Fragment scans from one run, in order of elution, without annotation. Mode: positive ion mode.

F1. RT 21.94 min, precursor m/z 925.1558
| m/z | rel. int. |
|---|---|
| 811.596 | 60 |
| 840.371 | 97 |
| 863.660 | 74 |
| 880.853 | 47 |
| 881.608 | 57 |
| 882.759 | 79 |
| 905.799 | 60 |
| 906.984 | 100 |
| 907.766 | 95 |
| 908.894 | 46 |

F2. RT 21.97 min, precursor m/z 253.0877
| m/z | rel. int. |
|---|---|
| 123.123 | 17 |
| 151.084 | 13 |
| 169.096 | 13 |
| 193.075 | 29 |
| 195.021 | 50 |
| 196.161 | 26 |
| 197.078 | 13 |
| 210.983 | 51 |
| 235.208 | 100 |
| 236.279 | 11 |

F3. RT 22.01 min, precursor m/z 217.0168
| m/z | rel. int. |
|---|---|
| 129.139 | 6 |
| 154.989 | 54 |
| 157.034 | 100 |
| 158.070 | 15 |
| 161.074 | 16 |
| 173.024 | 49 |
| 175.121 | 9 |
| 176.011 | 21 |
| 189.150 | 18 |
| 199.084 | 60 |

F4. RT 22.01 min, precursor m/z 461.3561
| m/z | rel. int. |
|---|---|
| 100.112 | 4 |
| 128.953 | 4 |
| 159.992 | 4 |
| 164.811 | 3 |
| 179.019 | 3 |
| 225.783 | 4 |
| 401.240 | 11 |
| 418.240 | 7 |
| 419.250 | 100 |
| 430.393 | 4 |

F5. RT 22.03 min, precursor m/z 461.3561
| m/z | rel. int. |
|---|---|
| 349.344 | 10 |
| 351.262 | 17 |
| 374.378 | 10 |
| 377.292 | 14 |
| 401.244 | 87 |
| 402.246 | 13 |
| 403.310 | 13 |
| 419.357 | 100 |
| 444.375 | 68 |
| 445.171 | 99 |

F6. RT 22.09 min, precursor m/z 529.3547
| m/z | rel. int. |
|---|---|
| 122.041 | 10 |
| 123.106 | 3 |
| 408.376 | 10 |
| 409.367 | 42 |
| 445.181 | 2 |
| 471.367 | 100 |
| 472.336 | 2 |
| 512.347 | 9 |
| 513.325 | 7 |
| 521.421 | 2 |

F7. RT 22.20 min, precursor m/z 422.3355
| m/z | rel. int. |
|---|---|
| 155.017 | 5 |
| 171.057 | 23 |
| 172.053 | 18 |
| 173.093 | 12 |
| 340.383 | 10 |
| 362.321 | 2 |
| 363.225 | 4 |
| 377.412 | 5 |
| 404.321 | 21 |
| 405.329 | 100 |

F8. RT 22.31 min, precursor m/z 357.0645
| m/z | rel. int. |
|---|---|
| 266.998 | 14 |
| 267.998 | 12 |
| 268.995 | 42 |
| 273.108 | 2 |
| 285.009 | 12 |
| 286.009 | 15 |
| 287.006 | 43 |
| 338.341 | 4 |
| 341.035 | 2 |
| 357.066 | 100 |

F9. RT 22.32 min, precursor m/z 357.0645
| m/z | rel. int. |
|---|---|
| 267.034 | 23 |
| 267.995 | 14 |
| 269.002 | 100 |
| 273.285 | 7 |
| 284.905 | 12 |
| 287.113 | 14 |
| 297.276 | 12 |
| 313.350 | 6 |
| 339.343 | 30 |
| 341.147 | 9 |

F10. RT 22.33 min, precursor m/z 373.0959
| m/z | rel. int. |
|---|---|
| 128.953 | 5 |
| 246.960 | 6 |
| 266.999 | 6 |
| 268.995 | 35 |
| 283.262 | 27 |
| 284.266 | 5 |
| 285.008 | 10 |
| 286.009 | 6 |
| 287.006 | 32 |
| 357.066 | 100 |

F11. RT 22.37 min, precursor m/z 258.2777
| m/z | rel. int. |
|---|---|
| 156.904 | 10 |
| 197.103 | 6 |
| 198.061 | 7 |
| 198.922 | 9 |
| 213.020 | 7 |
| 214.180 | 11 |
| 215.148 | 10 |
| 216.074 | 17 |
| 217.095 | 27 |
| 241.221 | 100 |

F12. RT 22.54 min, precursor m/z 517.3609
| m/z | rel. int. |
|---|---|
| 399.288 | 11 |
| 428.155 | 12 |
| 432.241 | 11 |
| 457.306 | 27 |
| 458.242 | 50 |
| 459.322 | 40 |
| 474.327 | 12 |
| 481.500 | 12 |
| 499.388 | 100 |
| 500.375 | 27 |

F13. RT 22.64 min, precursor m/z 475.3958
| m/z | rel. int. |
|---|---|
| 209.171 | 4 |
| 321.262 | 26 |
| 363.283 | 100 |
| 364.251 | 9 |
| 376.259 | 3 |
| 403.370 | 7 |
| 419.235 | 5 |
| 457.347 | 4 |
| 460.401 | 18 |
| 461.416 | 3 |

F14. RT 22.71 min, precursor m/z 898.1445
| m/z | rel. int. |
|---|---|
| 339.997 | 18 |
| 496.214 | 3 |
| 522.932 | 2 |
| 524.150 | 100 |
| 542.138 | 21 |
| 712.758 | 1 |
| 797.632 | 2 |
| 879.585 | 1 |
| 880.556 | 2 |
| 881.302 | 8 |

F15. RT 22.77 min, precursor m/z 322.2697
| m/z | rel. int. |
|---|---|
| 210.135 | 4 |
| 245.201 | 4 |
| 262.249 | 4 |
| 263.087 | 4 |
| 265.073 | 4 |
| 286.223 | 5 |
| 292.295 | 7 |
| 304.291 | 25 |
| 305.170 | 13 |
| 322.265 | 100 |

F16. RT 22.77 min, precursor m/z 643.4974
| m/z | rel. int. |
|---|---|
| 140.107 | 18 |
| 378.260 | 23 |
| 445.314 | 100 |
| 475.312 | 33 |
| 489.376 | 14 |
| 490.384 | 11 |
| 501.377 | 15 |
| 531.373 | 29 |
| 557.438 | 73 |
| 643.490 | 44 |

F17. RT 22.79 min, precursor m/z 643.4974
| m/z | rel. int. |
|---|---|
| 378.257 | 23 |
| 445.311 | 14 |
| 475.301 | 22 |
| 490.413 | 39 |
| 501.366 | 9 |
| 531.349 | 100 |
| 557.465 | 81 |
| 587.455 | 19 |
| 613.515 | 27 |
| 625.498 | 7 |

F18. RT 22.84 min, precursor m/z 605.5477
| m/z | rel. int. |
|---|---|
| 165.191 | 17 |
| 265.200 | 100 |
| 321.384 | 22 |
| 531.515 | 34 |
| 545.319 | 16 |
| 546.449 | 21 |
| 547.432 | 41 |
| 558.406 | 24 |
| 587.491 | 78 |
| 588.453 | 36 |

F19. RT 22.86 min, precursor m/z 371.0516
| m/z | rel. int. |
|---|---|
| 88.050 | 14 |
| 106.030 | 87 |
| 194.949 | 25 |
| 309.294 | 38 |
| 310.332 | 22 |
| 311.147 | 18 |
| 325.346 | 17 |
| 329.054 | 100 |
| 353.266 | 49 |
| 355.218 | 67 |

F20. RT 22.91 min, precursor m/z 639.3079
| m/z | rel. int. |
|---|---|
| 337.023 | 3 |
| 338.026 | 3 |
| 393.085 | 4 |
| 394.088 | 8 |
| 395.090 | 7 |
| 526.181 | 14 |
| 527.184 | 31 |
| 582.244 | 21 |
| 583.246 | 100 |
| 639.310 | 15 |

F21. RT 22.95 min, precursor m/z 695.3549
| m/z | rel. int. |
|---|---|
| 251.305 | 25 |
| 322.308 | 28 |
| 571.526 | 25 |
| 597.626 | 29 |
| 611.042 | 25 |
| 635.602 | 41 |
| 649.713 | 29 |
| 676.822 | 60 |
| 677.626 | 100 |
| 678.587 | 50 |

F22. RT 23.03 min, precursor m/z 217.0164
| m/z | rel. int. |
|---|---|
| 95.096 | 6 |
| 115.049 | 8 |
| 128.974 | 7 |
| 155.046 | 59 |
| 157.006 | 98 |
| 158.058 | 10 |
| 173.013 | 64 |
| 175.142 | 19 |
| 176.037 | 15 |
| 199.068 | 100 |

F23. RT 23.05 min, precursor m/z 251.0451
| m/z | rel. int. |
|---|---|
| 123.115 | 20 |
| 137.120 | 10 |
| 149.151 | 12 |
| 163.160 | 12 |
| 175.051 | 22 |
| 193.134 | 10 |
| 207.181 | 9 |
| 209.158 | 8 |
| 233.161 | 100 |
| 234.175 | 10 |

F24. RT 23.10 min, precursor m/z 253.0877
| m/z | rel. int. |
|---|---|
| 59.053 | 15 |
| 95.059 | 9 |
| 192.987 | 32 |
| 194.205 | 11 |
| 195.030 | 46 |
| 196.101 | 25 |
| 207.197 | 11 |
| 210.982 | 71 |
| 217.243 | 16 |
| 235.168 | 100 |

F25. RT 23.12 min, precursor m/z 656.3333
| m/z | rel. int. |
|---|---|
| 158.057 | 3 |
| 515.547 | 3 |
| 572.224 | 3 |
| 597.500 | 4 |
| 611.621 | 6 |
| 637.533 | 3 |
| 638.633 | 17 |
| 639.416 | 100 |
| 640.050 | 4 |
| 647.872 | 4 |

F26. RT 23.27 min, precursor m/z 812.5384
| m/z | rel. int. |
|---|---|
| 207.899 | 23 |
| 605.629 | 21 |
| 606.684 | 3 |
| 627.602 | 100 |
| 714.715 | 6 |
| 725.644 | 22 |
| 726.661 | 3 |
| 752.215 | 4 |
| 794.501 | 3 |
| 795.574 | 3 |

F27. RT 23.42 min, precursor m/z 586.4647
| m/z | rel. int. |
|---|---|
| 311.327 | 4 |
| 320.197 | 3 |
| 432.397 | 12 |
| 474.358 | 100 |
| 475.464 | 7 |
| 500.909 | 3 |
| 528.394 | 3 |
| 568.374 | 7 |
| 569.400 | 7 |
| 571.546 | 3 |

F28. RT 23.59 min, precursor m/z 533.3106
| m/z | rel. int. |
|---|---|
| 445.508 | 17 |
| 471.152 | 15 |
| 473.464 | 29 |
| 474.866 | 28 |
| 487.205 | 19 |
| 489.449 | 16 |
| 497.586 | 18 |
| 515.522 | 100 |
| 516.389 | 32 |
| 524.817 | 41 |

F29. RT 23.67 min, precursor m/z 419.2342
| m/z | rel. int. |
|---|---|
| 116.999 | 45 |
| 167.059 | 3 |
| 181.055 | 4 |
| 193.081 | 25 |
| 219.090 | 8 |
| 221.106 | 54 |
| 297.152 | 100 |
| 323.282 | 4 |
| 363.284 | 5 |
| 401.329 | 18 |

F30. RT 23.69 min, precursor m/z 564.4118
| m/z | rel. int. |
|---|---|
| 424.354 | 2 |
| 462.540 | 2 |
| 480.430 | 100 |
| 481.405 | 22 |
| 504.415 | 2 |
| 505.470 | 2 |
| 508.411 | 45 |
| 509.393 | 9 |
| 546.453 | 6 |
| 547.455 | 8 |

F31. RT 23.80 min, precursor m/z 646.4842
| m/z | rel. int. |
|---|---|
| 475.407 | 11 |
| 492.373 | 11 |
| 534.340 | 100 |
| 535.353 | 4 |
| 541.454 | 15 |
| 574.569 | 5 |
| 599.493 | 26 |
| 628.473 | 5 |
| 631.473 | 26 |
| 646.477 | 59 |

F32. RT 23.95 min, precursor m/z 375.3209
| m/z | rel. int. |
|---|---|
| 253.155 | 7 |
| 293.217 | 4 |
| 301.223 | 5 |
| 302.234 | 4 |
| 315.220 | 3 |
| 316.209 | 3 |
| 329.356 | 4 |
| 357.250 | 30 |
| 358.247 | 7 |
| 375.317 | 100 |

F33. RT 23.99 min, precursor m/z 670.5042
| m/z | rel. int. |
|---|---|
| 255.179 | 35 |
| 283.231 | 51 |
| 415.339 | 5 |
| 526.345 | 7 |
| 585.175 | 6 |
| 597.547 | 5 |
| 611.404 | 9 |
| 612.628 | 6 |
| 652.462 | 19 |
| 653.445 | 100 |

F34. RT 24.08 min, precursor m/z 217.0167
| m/z | rel. int. |
|---|---|
| 155.018 | 75 |
| 157.068 | 93 |
| 158.091 | 11 |
| 161.173 | 7 |
| 173.129 | 100 |
| 175.119 | 24 |
| 175.955 | 19 |
| 189.080 | 8 |
| 199.129 | 98 |
| 200.095 | 5 |

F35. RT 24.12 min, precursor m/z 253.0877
| m/z | rel. int. |
|---|---|
| 59.040 | 20 |
| 165.117 | 11 |
| 169.117 | 9 |
| 192.955 | 47 |
| 194.931 | 40 |
| 196.138 | 20 |
| 210.945 | 50 |
| 217.193 | 12 |
| 235.128 | 100 |
| 236.138 | 12 |

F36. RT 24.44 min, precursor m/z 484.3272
| m/z | rel. int. |
|---|---|
| 97.102 | 7 |
| 128.953 | 9 |
| 301.213 | 8 |
| 329.172 | 7 |
| 341.304 | 36 |
| 342.306 | 24 |
| 343.310 | 100 |
| 399.282 | 6 |
| 411.258 | 6 |
| 438.140 | 7 |

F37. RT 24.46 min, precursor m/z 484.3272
| m/z | rel. int. |
|---|---|
| 341.272 | 4 |
| 342.289 | 4 |
| 343.396 | 18 |
| 363.014 | 2 |
| 399.225 | 3 |
| 423.397 | 4 |
| 424.415 | 3 |
| 464.466 | 4 |
| 466.327 | 100 |
| 467.378 | 7 |

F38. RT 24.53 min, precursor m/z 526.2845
| m/z | rel. int. |
|---|---|
| 104.107 | 4 |
| 106.049 | 3 |
| 133.085 | 2 |
| 167.979 | 17 |
| 184.073 | 8 |
| 341.303 | 3 |
| 465.233 | 81 |
| 483.245 | 3 |
| 508.364 | 3 |
| 526.285 | 100 |

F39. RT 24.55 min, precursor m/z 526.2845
| m/z | rel. int. |
|---|---|
| 167.909 | 3 |
| 341.346 | 5 |
| 441.021 | 4 |
| 465.303 | 100 |
| 466.279 | 4 |
| 468.268 | 3 |
| 507.504 | 3 |
| 508.456 | 32 |
| 509.432 | 14 |
| 517.808 | 9 |

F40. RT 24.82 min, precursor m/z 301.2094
| m/z | rel. int. |
|---|---|
| 97.063 | 26 |
| 229.084 | 17 |
| 240.208 | 19 |
| 241.113 | 20 |
| 245.190 | 22 |
| 265.138 | 20 |
| 270.326 | 24 |
| 271.208 | 32 |
| 283.259 | 100 |
| 284.157 | 17 |

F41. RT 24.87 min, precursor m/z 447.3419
| m/z | rel. int. |
|---|---|
| 128.953 | 100 |
| 149.023 | 15 |
| 151.974 | 5 |
| 168.990 | 10 |
| 186.095 | 3 |
| 259.815 | 3 |
| 302.218 | 4 |
| 338.196 | 4 |
| 343.015 | 6 |
| 389.306 | 4 |

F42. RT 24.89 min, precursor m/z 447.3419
| m/z | rel. int. |
|---|---|
| 128.939 | 25 |
| 141.060 | 64 |
| 289.148 | 100 |
| 307.263 | 23 |
| 389.361 | 33 |
| 429.335 | 96 |
| 430.326 | 30 |
| 431.140 | 68 |
| 438.854 | 52 |
| 439.477 | 27 |

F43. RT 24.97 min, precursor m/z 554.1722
| m/z | rel. int. |
|---|---|
| 327.330 | 5 |
| 343.236 | 5 |
| 371.159 | 9 |
| 449.516 | 7 |
| 492.420 | 8 |
| 494.432 | 6 |
| 519.362 | 10 |
| 535.634 | 15 |
| 536.477 | 53 |
| 537.515 | 100 |

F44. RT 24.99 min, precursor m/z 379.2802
| m/z | rel. int. |
|---|---|
| 249.203 | 7 |
| 277.279 | 8 |
| 291.305 | 8 |
| 305.349 | 7 |
| 319.305 | 27 |
| 321.398 | 9 |
| 323.255 | 7 |
| 337.313 | 6 |
| 361.307 | 100 |
| 362.321 | 9 |

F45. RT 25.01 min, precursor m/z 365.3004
| m/z | rel. int. |
|---|---|
| 97.069 | 25 |
| 262.889 | 10 |
| 299.342 | 8 |
| 303.194 | 8 |
| 305.264 | 20 |
| 307.271 | 15 |
| 323.272 | 11 |
| 329.370 | 14 |
| 347.211 | 100 |
| 348.240 | 17 |

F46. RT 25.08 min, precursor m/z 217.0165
| m/z | rel. int. |
|---|---|
| 115.153 | 8 |
| 129.041 | 9 |
| 155.045 | 54 |
| 157.047 | 100 |
| 158.023 | 7 |
| 173.082 | 86 |
| 175.024 | 13 |
| 176.015 | 17 |
| 199.185 | 78 |
| 200.085 | 6 |

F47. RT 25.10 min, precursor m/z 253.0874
| m/z | rel. int. |
|---|---|
| 58.981 | 27 |
| 111.113 | 9 |
| 123.068 | 10 |
| 193.022 | 30 |
| 194.977 | 75 |
| 196.232 | 18 |
| 210.912 | 48 |
| 217.193 | 13 |
| 235.149 | 100 |
| 236.250 | 13 |

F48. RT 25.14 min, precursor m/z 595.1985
| m/z | rel. int. |
|---|---|
| 339.041 | 29 |
| 479.465 | 19 |
| 509.854 | 30 |
| 519.317 | 34 |
| 535.504 | 88 |
| 537.484 | 100 |
| 559.445 | 19 |
| 576.802 | 43 |
| 577.550 | 88 |
| 578.512 | 43 |

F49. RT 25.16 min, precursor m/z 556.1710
| m/z | rel. int. |
|---|---|
| 373.100 | 4 |
| 471.272 | 8 |
| 496.366 | 5 |
| 497.267 | 4 |
| 498.404 | 14 |
| 513.471 | 4 |
| 537.526 | 12 |
| 538.498 | 100 |
| 539.507 | 51 |
| 547.804 | 14 |

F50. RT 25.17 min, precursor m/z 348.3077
| m/z | rel. int. |
|---|---|
| 133.994 | 45 |
| 164.930 | 71 |
| 206.977 | 100 |
| 258.274 | 58 |
| 282.084 | 52 |
| 304.804 | 58 |

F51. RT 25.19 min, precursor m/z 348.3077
| m/z | rel. int. |
|---|---|
| 195.141 | 10 |
| 198.210 | 12 |
| 201.174 | 11 |
| 230.253 | 28 |
| 267.275 | 13 |
| 292.297 | 15 |
| 298.354 | 11 |
| 313.216 | 10 |
| 330.262 | 100 |
| 331.277 | 78 |

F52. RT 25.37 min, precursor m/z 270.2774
| m/z | rel. int. |
|---|---|
| 182.104 | 7 |
| 195.087 | 7 |
| 207.112 | 6 |
| 212.257 | 15 |
| 228.167 | 16 |
| 234.199 | 21 |
| 235.254 | 10 |
| 242.123 | 6 |
| 252.131 | 100 |
| 253.164 | 56 |

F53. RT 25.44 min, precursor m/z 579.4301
| m/z | rel. int. |
|---|---|
| 301.170 | 39 |
| 302.176 | 3 |
| 376.356 | 3 |
| 440.217 | 2 |
| 495.387 | 4 |
| 496.353 | 100 |
| 519.378 | 3 |
| 524.409 | 21 |
| 561.565 | 8 |
| 562.418 | 5 |

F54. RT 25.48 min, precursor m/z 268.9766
| m/z | rel. int. |
|---|---|
| 123.133 | 6 |
| 185.184 | 5 |
| 187.053 | 21 |
| 209.231 | 7 |
| 213.195 | 4 |
| 227.232 | 5 |
| 233.230 | 34 |
| 250.308 | 4 |
| 251.230 | 100 |
| 252.255 | 14 |

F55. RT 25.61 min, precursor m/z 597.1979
| m/z | rel. int. |
|---|---|
| 379.387 | 7 |
| 461.657 | 5 |
| 512.474 | 4 |
| 515.376 | 5 |
| 537.623 | 10 |
| 539.441 | 7 |
| 551.358 | 5 |
| 578.756 | 10 |
| 579.586 | 57 |
| 580.474 | 100 |

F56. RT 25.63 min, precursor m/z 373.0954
| m/z | rel. int. |
|---|---|
| 95.060 | 4 |
| 97.113 | 4 |
| 287.211 | 7 |
| 315.184 | 5 |
| 326.332 | 8 |
| 327.391 | 7 |
| 354.395 | 6 |
| 355.286 | 74 |
| 356.226 | 23 |
| 357.060 | 100 |

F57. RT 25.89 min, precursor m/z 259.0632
| m/z | rel. int. |
|---|---|
| 114.913 | 6 |
| 132.851 | 2 |
| 156.960 | 9 |
| 183.091 | 2 |
| 192.003 | 3 |
| 209.059 | 2 |
| 213.759 | 2 |
| 217.017 | 10 |
| 249.120 | 3 |
| 259.064 | 100 |

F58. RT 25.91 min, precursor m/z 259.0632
| m/z | rel. int. |
|---|---|
| 161.090 | 20 |
| 175.094 | 16 |
| 189.206 | 19 |
| 203.177 | 46 |
| 213.158 | 21 |
| 216.937 | 52 |
| 229.225 | 18 |
| 231.056 | 16 |
| 241.147 | 100 |
| 242.151 | 58 |

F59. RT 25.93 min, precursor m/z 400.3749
| m/z | rel. int. |
|---|---|
| 299.144 | 3 |
| 300.141 | 7 |
| 311.307 | 100 |
| 312.294 | 9 |
| 327.244 | 3 |
| 340.333 | 2 |
| 364.190 | 2 |
| 365.230 | 2 |
| 382.266 | 13 |
| 383.315 | 8 |

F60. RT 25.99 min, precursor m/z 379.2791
| m/z | rel. int. |
|---|---|
| 179.111 | 5 |
| 295.029 | 7 |
| 305.209 | 5 |
| 319.232 | 12 |
| 321.238 | 9 |
| 323.304 | 6 |
| 337.343 | 5 |
| 343.344 | 9 |
| 361.282 | 100 |
| 370.809 | 7 |

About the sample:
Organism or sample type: Homo sapiens
Acquired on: LTQ Orbitrap Velos
Preparation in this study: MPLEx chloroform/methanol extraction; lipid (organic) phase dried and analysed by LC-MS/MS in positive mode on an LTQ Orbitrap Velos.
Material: Calu-3 2B4 cells
Method: lipidomics, positive mode
Time: 0 hours
Treatment: MERS-CoV delta35 mutant infection
Title: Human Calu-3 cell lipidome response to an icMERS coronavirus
